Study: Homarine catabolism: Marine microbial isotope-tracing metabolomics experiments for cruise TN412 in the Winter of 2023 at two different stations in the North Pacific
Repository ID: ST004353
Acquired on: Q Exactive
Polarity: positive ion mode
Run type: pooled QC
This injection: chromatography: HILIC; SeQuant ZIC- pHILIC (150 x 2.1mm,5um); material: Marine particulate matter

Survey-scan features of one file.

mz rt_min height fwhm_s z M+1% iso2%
102.034 14.18 7.2e4 36 - - -
112.087 14.18 6.5e4 15 - - -
87.092 14.18 4.4e4 6 - - -
69.045 14.18 4.1e4 8 - - -
102.067 14.18 3.8e4 7 - - -
129.066 14.18 3.4e4 11 - - -
238.951 14.18 2.9e4 76 - - -
75.056 14.20 2.8e5 35 - - -
140.004 14.20 1.2e5 110 - - -
61.040 14.21 2.6e5 28 - - -
95.050 14.23 8.0e4 21 - - -
141.006 14.24 3.8e4 33 - - -
124.038 14.26 6.2e4 166 - - -
173.993 14.26 4.9e4 117 - - -
142.052 14.28 2.3e5 192 - - -
94.546 14.28 8.8e4 5 - - -
403.135 14.28 3.7e4 10 - - -
303.959 14.28 3.5e4 49 - - -
267.977 14.28 3.4e4 95 - - -
84.064 14.31 4.0e4 108 - - -
214.971 14.31 3.1e4 28 - - -
238.988 14.34 7.1e4 117 - - -
86.097 14.37 1.5e5 40 - - -
121.068 14.37 5.3e4 32 - - -
201.039 14.37 5.1e4 80 - - -
240.998 14.37 3.7e4 71 - - -
225.021 14.38 1.5e5 133 - - -
199.042 14.38 1.5e5 89 - - -
195.975 14.38 8.2e4 130 - - -
112.051 14.40 3.4e4 8 - - -
239.985 14.42 7.8e4 117 - - -
227.018 14.42 5.0e4 119 - - -
143.011 14.42 3.6e4 56 - - -
197.009 14.43 2.4e5 93 - - -
158.015 14.43 1.1e5 96 - - -
94.546 14.43 9.0e4 14 - - -
190.957 14.45 4.9e4 28 - - -
61.040 14.48 2.5e5 17 - - -
86.097 14.51 1.7e5 12 1 7 -
60.058 14.51 5.0e4 21 - - -
88.076 14.52 2.3e5 110 - - -
313.000 14.52 1.2e5 131 1 30 -
269.011 14.52 8.2e4 70 - - -
140.021 14.52 6.5e4 124 - - -
198.008 14.52 4.5e4 119 - - -
684.256 14.52 4.0e4 17 - - -
364.065 14.52 3.6e4 16 - - -
182.024 14.54 4.8e4 108 - - -
231.983 14.56 9.8e4 91 - - -
240.022 14.56 7.8e4 88 - - -
157.029 14.56 6.4e4 91 - - -
237.987 14.57 1.8e5 120 - - -
239.022 14.57 1.7e5 118 - - -
118.035 14.57 6.5e4 141 - - -
212.938 14.59 4.1e4 38 - - -
253.965 14.60 6.3e4 21 - - -
437.997 14.60 3.2e4 19 - - -
125.045 14.62 8.2e4 144 - - -
61.040 14.63 2.6e5 6 - - -
112.051 14.63 3.5e4 10 - - -
233.981 14.63 3.4e4 54 - - -
183.029 14.66 2.0e5 119 - - -
91.030 14.66 4.4e4 81 - - -
98.995 14.66 3.2e4 18 - - -
180.045 14.68 1.2e5 84 - - -
126.041 14.71 7.4e4 76 - - -
318.112 14.71 6.9e4 178 - - -
226.022 14.71 4.9e4 46 - - -
314.998 14.71 4.6e4 20 - - -
112.051 14.71 3.2e4 9 - - -
94.546 14.73 1.1e5 19 - - -
142.055 14.73 7.0e4 151 - - -
175.144 14.73 3.8e4 14 - - -
160.013 14.74 3.4e4 104 - - -
201.123 14.74 3.3e4 38 - - -
77.039 14.74 3.1e4 58 - - -
86.097 14.76 1.5e5 15 - - -
95.050 14.77 9.0e4 17 - - -
94.066 14.77 5.4e4 211 - - -
199.006 14.77 4.5e4 86 - - -
167.068 14.77 3.7e4 65 - - -
61.040 14.79 2.5e5 9 - - -
155.982 14.80 2.1e5 133 - - -
70.066 14.80 6.4e4 67 - - -
75.056 14.82 2.9e5 42 - - -
80.050 14.82 7.5e4 41 - - -
414.981 14.82 2.9e4 100 - - -
81.045 14.84 6.0e4 15 - - -
167.047 14.84 4.5e4 18 - - -
224.979 14.85 1.8e5 5 - - -
284.004 14.85 6.5e4 5 - - -
242.977 14.85 6.2e4 5 - - -
348.968 14.85 4.9e4 6 - - -
258.955 14.85 4.4e4 5 - - -
112.087 14.85 3.0e4 20 - - -
384.934 14.87 7.0e4 3 - - -
322.947 14.87 6.3e4 4 - - -
142.939 14.87 4.5e4 6 - - -
281.920 14.87 4.5e4 3 - - -
60.058 14.87 3.9e4 5 - - -
226.976 14.87 3.4e4 5 - - -
299.981 14.87 3.0e4 4 - - -
292.014 14.88 1.0e5 127 - - -
95.050 14.88 8.6e4 13 - - -
112.062 14.88 5.4e4 23 - - -
61.040 14.90 2.4e5 17 - - -
223.977 14.90 1.6e5 47 - - -
251.991 14.90 1.5e5 48 - - -
195.959 14.93 4.3e4 32 - - -
219.978 14.93 3.4e4 28 - - -
293.991 14.94 9.5e4 21 - - -
184.073 14.94 7.2e4 26 - - -
597.959 14.94 6.0e4 11 - - -
251.985 14.94 5.0e4 15 - - -
310.953 14.94 4.9e4 20 - - -
294.938 14.94 4.1e4 24 - - -
205.001 14.94 4.1e4 13 - - -
262.034 14.94 3.3e4 24 - - -
333.969 14.96 1.3e5 21 - - -
711.892 14.96 1.1e5 13 - - -
250.026 14.96 8.7e4 14 - - -
102.034 14.96 8.3e4 58 - - -
364.013 14.96 7.4e4 12 - - -
134.025 14.96 6.9e4 17 - - -
241.004 14.96 6.5e4 24 - - -
826.884 14.96 4.6e4 12 - - -
462.979 14.96 4.6e4 8 - - -
368.905 14.96 4.2e4 16 - - -
136.062 14.96 4.1e4 34 - - -
584.914 14.96 3.8e4 17 - - -
826.984 14.96 3.4e4 10 - - -
365.011 14.97 2.6e5 11 - - -
575.977 14.97 2.4e5 12 - - -
765.495 14.97 2.1e5 9 1 62 17
460.983 14.97 2.0e5 10 - - -
252.977 14.97 1.8e5 19 - - -
352.928 14.97 1.7e5 20 - - -
116.002 14.97 1.6e5 16 - - -
596.898 14.97 1.4e5 14 - - -
812.905 14.97 1.3e5 12 1 22 -
223.005 14.97 1.3e5 30 - - -
252.965 14.97 1.2e5 20 - - -
249.020 14.97 1.0e5 15 - - -
448.900 14.97 1.0e5 16 - - -
535.507 14.97 1.0e5 8 1 40 -
880.488 14.97 9.1e4 10 1 67 34
80.050 14.97 7.6e4 74 - - -
370.939 14.97 7.6e4 18 - - -
699.909 14.97 6.6e4 7 - - -
367.971 14.97 6.6e4 19 - - -
177.948 14.97 6.0e4 32 - - -
708.497 14.97 5.7e4 7 - - -
811.908 14.97 5.7e4 12 - - -
711.991 14.97 5.3e4 9 - - -
483.900 14.97 5.0e4 9 - - -
216.095 14.97 4.1e4 33 - - -
712.952 14.97 4.0e4 19 - - -
824.489 14.97 3.6e4 5 - - -
596.997 14.97 3.5e4 14 - - -
231.994 14.97 3.4e4 9 - - -
220.024 14.97 3.2e4 24 - - -
295.988 14.97 3.1e4 8 - - -
481.904 14.99 2.3e5 17 - - -
232.991 14.99 1.5e5 14 - - -
494.869 14.99 9.2e4 39 - - -
134.027 14.99 8.3e4 15 - - -
577.974 14.99 6.5e4 11 - - -
482.965 14.99 5.8e4 18 - - -
73.532 14.99 4.4e4 29 - - -
651.000 14.99 3.8e4 6 - - -
823.491 14.99 3.7e4 11 - - -
114.559 14.99 3.6e4 14 - - -
450.896 14.99 3.6e4 12 - - -
101.108 14.99 3.3e4 57 - - -
650.501 15.00 1.9e5 8 1 49 15
95.044 15.00 1.5e5 296 - - -
367.959 15.00 1.4e5 16 - - -
690.971 15.00 7.0e4 10 - - -
235.951 15.00 6.8e4 21 - - -
469.919 15.00 5.7e4 9 - - -
496.866 15.00 5.2e4 36 - - -
103.051 15.00 5.2e4 39 - - -
816.949 15.00 3.1e4 8 - - -
96.056 15.00 3.1e4 94 - - -
278.961 15.02 2.5e5 22 - - -
203.998 15.02 2.4e5 32 - - -
582.917 15.02 2.4e5 16 1 15 -
810.908 15.02 2.2e5 12 - - -
222.008 15.02 1.1e5 32 - - -
319.988 15.02 9.5e4 19 - - -
345.989 15.02 9.3e4 12 - - -
407.936 15.02 8.1e4 18 - - -
713.888 15.02 4.3e4 10 - - -
765.993 15.02 4.3e4 8 - - -
369.955 15.02 3.9e4 12 - - -
598.894 15.02 3.6e4 13 - - -
394.956 15.02 3.6e4 8 - - -
131.118 15.02 3.2e4 61 - - -
351.933 15.03 1.1e5 18 - - -
94.546 15.03 1.0e5 22 - - -
111.039 15.03 7.9e4 31 - - -
178.123 15.03 3.2e4 24 - - -
759.453 15.03 3.1e4 5 1 71 -
464.877 15.03 3.0e4 10 - - -
85.077 15.05 1.2e5 4 - - -
103.087 15.05 6.3e4 5 - - -
353.997 15.05 3.2e4 9 - - -
318.992 15.06 6.0e4 24 - - -
81.045 15.08 6.2e4 105 - - -
93.022 15.09 6.5e4 115 - - -
82.538 15.11 1.7e5 98 - - -
94.546 15.11 1.2e5 20 - - -
236.985 15.14 1.3e5 33 - - -
161.971 15.14 7.2e4 32 - - -
75.056 15.16 2.8e5 7 - - -
245.025 15.16 2.3e5 31 - - -
95.050 15.16 9.5e4 9 - - -
179.010 15.16 3.0e4 5 - - -
511.896 15.16 2.9e4 29 - - -
100.076 15.19 1.3e5 152 - - -
179.981 15.19 7.3e4 27 - - -
104.107 15.22 1.1e5 26 - - -
135.102 15.22 3.6e4 78 - - -
61.040 15.25 2.3e5 10 - - -
91.543 15.26 4.6e4 6 - - -
700.867 15.34 4.2e4 13 - - -
101.027 15.36 4.4e4 6 - - -
226.180 15.36 3.0e4 37 - - -
495.870 15.38 3.2e4 37 - - -
94.546 15.39 1.1e5 20 - - -
420.902 15.41 9.8e4 11 1 39 -
470.882 15.41 9.0e4 35 - - -
112.051 15.41 2.9e4 6 - - -
312.041 15.42 5.5e4 9 - - -
585.875 15.42 3.4e4 9 - - -
60.058 15.44 5.4e4 21 - - -
442.883 15.44 3.7e4 18 - - -
368.098 15.44 3.4e4 18 - - -
396.914 15.46 7.4e4 14 1 24 -
384.934 15.46 6.6e4 26 1 34 45
281.920 15.47 5.1e4 19 - - -
475.837 15.47 3.1e4 18 - - -
60.058 15.49 5.2e4 5 - - -
195.025 15.52 1.8e5 12 - - -
217.007 15.55 4.0e4 14 - - -
236.052 15.55 3.0e4 12 - - -
253.016 15.56 3.7e4 9 - - -
268.993 15.58 4.4e4 13 - - -
112.051 15.60 3.0e4 13 - - -
95.050 15.61 1.0e5 33 - - -
60.058 15.61 4.5e4 8 - - -
167.068 15.61 4.0e4 96 - - -
242.977 15.63 6.7e4 42 - - -
284.004 15.64 6.9e4 46 - - -
164.128 15.64 3.2e4 44 - - -
201.963 15.66 3.0e4 35 - - -
226.976 15.69 3.6e4 33 - - -
83.039 15.69 3.1e4 6 - - -
60.058 15.71 3.9e4 4 - - -
73.532 15.72 4.8e4 16 - - -
299.981 15.72 3.7e4 39 - - -
203.150 15.74 6.8e4 23 - - -
258.955 15.77 4.8e4 47 - - -
224.979 15.79 1.8e5 54 1 13 -
94.546 15.79 1.0e5 12 - - -
348.967 15.79 6.3e4 40 - - -
223.945 15.79 4.2e4 49 - - -
216.095 15.79 3.7e4 29 - - -
95.050 15.80 9.8e4 6 - - -
241.943 15.80 4.8e4 44 - - -
260.988 15.80 3.8e4 31 - - -
304.977 15.82 3.1e4 24 - - -
282.970 15.85 7.2e4 56 - - -
138.027 15.85 3.0e4 147 - - -
95.050 15.87 1.1e5 4 - - -
165.071 15.93 1.2e5 145 - - -
112.087 15.93 3.8e4 42 - - -
102.034 16.00 7.5e4 54 - - -
165.064 16.01 3.0e4 58 - - -
95.050 16.04 1.1e5 12 - - -
112.051 16.04 4.1e4 7 - - -
77.039 16.04 3.3e4 16 - - -
60.058 16.09 5.5e4 36 - - -
80.050 16.12 5.4e4 25 - - -
308.091 16.17 4.9e4 10 - - -
113.071 16.20 5.9e4 94 - - -
137.984 16.22 4.3e4 86 - - -
163.033 16.22 3.4e4 92 - - -
110.072 16.26 6.9e4 223 - - -
272.970 16.26 4.6e4 178 - - -
62.061 16.33 2.8e5 14 - - -
126.041 16.36 7.3e4 177 - - -
120.973 16.36 6.2e4 280 - - -
112.051 16.36 3.6e4 19 - - -
171.959 16.36 3.3e4 81 - - -
184.030 16.39 4.8e4 41 - - -
123.067 16.39 3.7e4 65 - - -
140.021 16.50 6.0e4 133 - - -
124.004 16.51 4.6e4 116 - - -
143.030 16.54 4.7e4 117 - - -
95.050 16.56 1.2e5 9 - - -
128.954 16.56 4.0e4 38 - - -
216.095 16.59 3.6e4 15 - - -
122.007 16.64 2.5e5 275 - - -
180.044 16.64 1.3e5 143 - - -
70.066 16.64 5.6e4 54 - - -
189.160 16.66 2.1e5 19 1 11 -
133.097 16.66 7.0e4 20 - - -
60.058 16.73 5.3e4 8 - - -
116.071 16.75 5.6e4 24 - - -
94.546 16.78 1.0e5 66 - - -
216.095 16.78 3.1e4 23 - - -
62.061 16.80 2.7e5 12 - - -
183.029 16.81 2.1e5 518 - - -
157.029 16.83 7.4e4 159 - - -
143.011 16.83 3.7e4 71 - - -
85.077 16.86 1.3e5 7 - - -
186.944 16.86 3.7e4 84 - - -
95.050 16.88 1.2e5 15 - - -
124.038 16.97 7.3e4 200 - - -
60.058 16.97 4.6e4 12 - - -
94.546 16.99 9.6e4 15 - - -
267.977 16.99 3.3e4 84 - - -
62.061 17.00 2.7e5 6 - - -
126.066 17.00 3.2e4 156 - - -
182.031 17.02 2.0e5 212 - - -
221.023 17.02 5.3e4 105 - - -
64.017 17.08 4.7e4 127 - - -
102.034 17.09 6.5e4 31 - - -
60.058 17.09 5.0e4 8 - - -
95.050 17.11 1.1e5 13 - - -
166.071 17.14 4.3e4 132 - - -
140.082 17.17 4.7e4 8 - - -
219.989 17.19 4.5e4 98 - - -
98.072 17.23 2.5e5 116 - - -
88.076 17.23 2.4e5 91 - - -
72.081 17.23 1.3e5 49 - - -
100.076 17.23 1.3e5 93 - - -
112.062 17.23 1.3e5 10 - - -
95.050 17.23 1.2e5 6 - - -
94.546 17.23 8.4e4 15 - - -
70.066 17.23 7.2e4 30 - - -
103.087 17.23 7.2e4 11 - - -
96.045 17.23 5.0e4 27 - - -
97.040 17.23 4.6e4 30 - - -
96.056 17.23 4.1e4 6 - - -
216.096 17.23 3.8e4 23 - - -
77.039 17.23 3.5e4 37 - - -
120.056 17.23 3.5e4 15 - - -
100.113 17.25 5.5e4 154 - - -
253.965 17.25 5.3e4 78 - - -
200.042 17.25 4.7e4 104 - - -
96.958 17.26 4.9e4 99 - - -
199.006 17.26 3.9e4 79 - - -
112.051 17.26 3.4e4 15 - - -
69.045 17.26 3.1e4 89 - - -
125.082 17.28 5.3e4 155 - - -
233.981 17.28 4.2e4 68 - - -
95.050 17.30 1.3e5 4 - - -
80.050 17.30 6.1e4 71 - - -
60.064 17.31 1.8e5 213 - - -
238.988 17.31 6.6e4 163 - - -
94.066 17.31 4.7e4 49 - - -
113.071 17.34 6.0e4 59 - - -
96.056 17.34 3.9e4 6 - - -
112.051 17.43 3.0e4 12 - - -
94.546 17.45 8.9e4 29 - - -
86.097 17.45 6.9e4 66 - - -
88.113 17.47 6.1e4 205 - - -
215.089 17.53 3.9e4 6 - - -
125.045 17.56 8.3e4 548 - - -
93.022 17.56 7.3e4 163 - - -
62.061 17.61 2.8e5 54 - - -
95.050 17.61 1.5e5 21 - - -
99.056 17.61 1.0e5 146 - - -
197.009 17.62 2.6e5 150 - - -
113.071 17.64 5.8e4 5 - - -
92.037 17.67 2.5e5 18 - - -
82.538 17.67 2.3e5 68 - - -
95.050 17.73 1.7e5 7 - - -
368.098 17.73 4.0e4 21 - - -
101.028 17.75 3.1e4 10 - - -
102.022 17.76 1.8e5 88 - - -
256.264 17.76 1.6e5 323 - - -
113.071 17.76 6.0e4 8 - - -
77.039 17.76 5.2e4 33 - - -
84.012 17.78 2.0e5 163 - - -
105.045 17.78 3.3e4 7 - - -
60.058 17.82 5.1e4 13 - - -
96.081 17.87 4.9e4 49 - - -
309.041 17.89 1.9e5 125 - - -
215.089 17.89 5.8e4 13 - - -
101.028 17.89 2.9e4 15 - - -
62.061 17.96 2.6e5 46 - - -
114.956 17.96 7.3e4 21 - - -
94.546 17.98 7.6e4 19 - - -
237.987 18.00 1.6e5 434 - - -
95.050 18.03 1.9e5 16 - - -
132.966 18.06 5.7e4 64 - - -
91.543 18.06 5.4e4 49 - - -
